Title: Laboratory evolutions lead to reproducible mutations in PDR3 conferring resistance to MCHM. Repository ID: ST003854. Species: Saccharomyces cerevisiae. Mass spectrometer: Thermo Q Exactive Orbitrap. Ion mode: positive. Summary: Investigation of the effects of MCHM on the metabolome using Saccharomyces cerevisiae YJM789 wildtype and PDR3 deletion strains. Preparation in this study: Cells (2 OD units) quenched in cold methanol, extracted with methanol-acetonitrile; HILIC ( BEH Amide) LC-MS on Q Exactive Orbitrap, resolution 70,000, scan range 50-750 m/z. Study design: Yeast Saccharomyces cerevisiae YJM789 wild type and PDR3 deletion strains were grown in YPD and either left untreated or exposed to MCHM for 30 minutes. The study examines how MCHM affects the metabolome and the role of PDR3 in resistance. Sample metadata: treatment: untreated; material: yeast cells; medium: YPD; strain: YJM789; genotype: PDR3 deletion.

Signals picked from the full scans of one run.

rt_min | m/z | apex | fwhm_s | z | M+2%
1.32 | 528.270 | 2.0e5 | 4 | - | -
1.32 | 213.149 | 1.8e5 | 20 | - | -
1.32 | 437.193 | 1.5e5 | 10 | - | -
1.32 | 115.087 | 1.2e5 | 5 | - | -
1.33 | 145.076 | 1.2e6 | 4 | - | -
1.33 | 393.138 | 5.6e5 | 4 | - | -
1.33 | 125.071 | 4.9e5 | 11 | - | -
1.33 | 154.990 | 4.3e5 | 13 | - | -
1.33 | 160.524 | 2.9e5 | 12 | - | -
1.33 | 176.128 | 2.7e5 | 2 | - | -
1.33 | 228.123 | 2.5e5 | 3 | - | -
1.33 | 235.170 | 1.9e5 | 6 | - | -
1.33 | 179.539 | 1.7e5 | 5 | - | -
1.33 | 157.989 | 1.7e5 | 14 | - | -
1.33 | 125.083 | 1.6e5 | 3 | - | -
1.33 | 173.092 | 1.4e5 | 4 | - | -
1.33 | 369.213 | 1.4e5 | 3 | - | -
1.33 | 156.077 | 1.3e5 | 12 | - | -
1.33 | 171.113 | 1.2e5 | 6 | - | -
1.33 | 199.015 | 9.0e4 | 10 | - | -
1.35 | 307.033 | 1.1e6 | 3 | - | -
1.35 | 302.172 | 9.5e5 | 3 | - | -
1.35 | 267.145 | 9.1e5 | 4 | - | -
1.35 | 127.098 | 8.3e5 | 6 | - | -
1.35 | 324.153 | 7.7e5 | 2 | - | -
1.35 | 395.203 | 6.0e5 | 4 | - | -
1.35 | 148.061 | 6.0e5 | 33 | - | -
1.35 | 138.087 | 4.6e5 | 5 | - | -
1.35 | 296.122 | 4.2e5 | 3 | - | -
1.35 | 180.539 | 3.8e5 | 7 | - | -
1.35 | 504.213 | 3.4e5 | 3 | - | -
1.35 | 168.066 | 2.3e5 | 10 | - | -
1.35 | 181.536 | 1.6e5 | 4 | - | -
1.35 | 160.097 | 1.0e5 | 6 | - | -
1.36 | 381.187 | 1.1e6 | 4 | - | -
1.36 | 59.074 | 1.0e6 | 2 | - | -
1.36 | 289.140 | 7.8e5 | 2 | - | -
1.36 | 89.507 | 7.4e5 | 6 | - | -
1.36 | 113.518 | 7.2e5 | 13 | - | -
1.36 | 134.045 | 6.4e5 | 22 | - | -
